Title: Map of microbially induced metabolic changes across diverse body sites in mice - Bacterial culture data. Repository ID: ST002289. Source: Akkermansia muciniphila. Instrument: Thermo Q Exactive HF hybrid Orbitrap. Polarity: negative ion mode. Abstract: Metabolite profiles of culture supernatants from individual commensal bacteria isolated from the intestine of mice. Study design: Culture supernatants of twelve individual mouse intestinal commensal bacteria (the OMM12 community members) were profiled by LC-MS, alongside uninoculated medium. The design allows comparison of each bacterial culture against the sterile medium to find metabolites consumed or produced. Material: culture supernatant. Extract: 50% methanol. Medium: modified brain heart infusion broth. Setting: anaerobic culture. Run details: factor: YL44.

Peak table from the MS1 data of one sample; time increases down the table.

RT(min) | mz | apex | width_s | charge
4.61 | 401.959 | 1.6e4 | 4 | -
4.61 | 403.956 | 1.5e4 | 4 | -
4.61 | 197.129 | 1.5e4 | 4 | -
4.61 | 299.077 | 1.4e4 | 5 | -
4.61 | 151.060 | 1.4e4 | 11 | -
4.61 | 101.941 | 1.4e4 | 36 | -
4.61 | 526.224 | 1.2e4 | 4 | -
4.61 | 263.100 | 1.1e4 | 5 | -
4.61 | 325.079 | 1.1e4 | 4 | -
4.61 | 101.924 | 1.0e4 | 28 | -
4.61 | 245.946 | 9.1e3 | 26 | -
4.61 | 505.226 | 6.9e3 | 3 | -
4.62 | 326.095 | 3.3e4 | 4 | -
4.62 | 328.186 | 3.2e4 | 5 | -
4.62 | 110.958 | 1.7e4 | 6 | -
4.62 | 259.815 | 1.4e4 | 13 | -
4.62 | 90.933 | 8.9e3 | 20 | -
4.62 | 182.896 | 8.7e3 | 46 | -
4.62 | 336.857 | 8.3e3 | 21 | -
4.63 | 311.167 | 5.4e4 | 10 | 1
4.63 | 255.821 | 4.4e4 | 10 | -
4.63 | 257.818 | 4.3e4 | 11 | -
4.63 | 229.915 | 1.2e4 | 79 | -
4.63 | 214.032 | 8.3e3 | 6 | -
4.63 | 349.204 | 7.6e3 | 8 | -
4.63 | 184.937 | 7.3e3 | 24 | -
4.63 | 179.840 | 7.1e3 | 11 | -
4.63 | 229.900 | 7.0e3 | 8 | -
4.65 | 222.810 | 5.7e4 | 4 | -
4.65 | 267.856 | 5.1e4 | 26 | -
4.65 | 207.918 | 4.5e4 | 7 | -
4.65 | 129.975 | 4.2e4 | 7 | -
4.65 | 169.833 | 1.8e4 | 12 | -
4.65 | 322.936 | 1.3e4 | 5 | -
4.65 | 324.933 | 1.2e4 | 9 | -
4.65 | 285.144 | 1.2e4 | 5 | -
4.65 | 387.139 | 9.9e3 | 4 | -
4.65 | 238.952 | 9.7e3 | 20 | -
4.65 | 89.040 | 9.3e3 | 16 | -
4.65 | 145.941 | 7.8e3 | 48 | -
4.65 | 175.957 | 7.2e3 | 26 | -
4.65 | 243.898 | 7.0e3 | 3 | -
4.65 | 181.837 | 6.8e3 | 13 | -
4.65 | 411.223 | 6.7e3 | 6 | -
4.65 | 202.846 | 6.7e3 | 22 | -
4.66 | 248.843 | 2.1e4 | 18 | -
4.66 | 163.928 | 1.4e4 | 9 | -
4.66 | 297.152 | 1.2e4 | 12 | -
4.66 | 168.986 | 1.1e4 | 9 | -
4.66 | 174.001 | 1.1e4 | 8 | -
4.66 | 202.939 | 9.2e3 | 9 | -
4.66 | 203.798 | 7.3e3 | 7 | -
4.67 | 193.815 | 3.8e4 | 27 | -
4.67 | 93.045 | 3.0e4 | 5 | -
4.67 | 245.059 | 2.1e4 | 5 | -
4.67 | 287.745 | 1.3e4 | 23 | -
4.67 | 321.173 | 1.3e4 | 7 | -
4.67 | 187.860 | 1.1e4 | 7 | -
4.67 | 182.093 | 8.9e3 | 5 | -
4.67 | 252.087 | 8.6e3 | 3 | -
4.67 | 189.857 | 8.1e3 | 7 | -
4.67 | 214.879 | 7.2e3 | 5 | -
4.68 | 129.019 | 4.4e4 | 7 | -
4.68 | 372.158 | 2.8e4 | 5 | -
4.68 | 388.186 | 2.1e4 | 4 | -
4.68 | 242.012 | 1.2e4 | 5 | -
4.68 | 85.029 | 1.2e4 | 11 | -
4.68 | 245.835 | 7.7e3 | 7 | -
4.69 | 387.944 | 1.2e4 | 3 | -
4.69 | 389.941 | 1.2e4 | 4 | -
4.69 | 328.054 | 9.2e3 | 4 | -
4.70 | 373.032 | 1.4e4 | 4 | -
4.70 | 244.949 | 1.3e4 | 13 | -
4.70 | 289.878 | 9.6e3 | 3 | -
4.70 | 287.124 | 9.5e3 | 9 | -
4.70 | 291.875 | 8.9e3 | 4 | -
4.70 | 83.931 | 8.5e3 | 44 | -
4.70 | 348.095 | 8.1e3 | 15 | -
4.71 | 295.090 | 6.6e4 | 5 | -
4.71 | 263.079 | 6.5e4 | 4 | 1
4.71 | 178.017 | 6.1e4 | 5 | -
4.71 | 183.113 | 4.1e4 | 4 | -
4.71 | 246.933 | 3.5e4 | 9 | -
4.71 | 228.100 | 3.0e4 | 4 | -
4.71 | 334.101 | 2.9e4 | 5 | -
4.71 | 512.208 | 2.8e4 | 4 | -
4.71 | 355.014 | 2.8e4 | 4 | -
4.71 | 382.046 | 2.5e4 | 4 | -
4.71 | 394.100 | 2.0e4 | 4 | -
4.71 | 477.195 | 1.8e4 | 3 | -
4.71 | 539.106 | 1.8e4 | 3 | -
4.71 | 370.160 | 1.8e4 | 8 | -
4.71 | 469.228 | 1.7e4 | 4 | -
4.71 | 456.069 | 1.5e4 | 4 | -
4.71 | 285.061 | 1.5e4 | 5 | -
4.71 | 244.970 | 1.4e4 | 10 | -
4.71 | 286.880 | 1.3e4 | 13 | -
4.71 | 249.084 | 1.2e4 | 6 | -
4.71 | 201.039 | 1.2e4 | 5 | -
4.71 | 266.983 | 1.2e4 | 6 | -
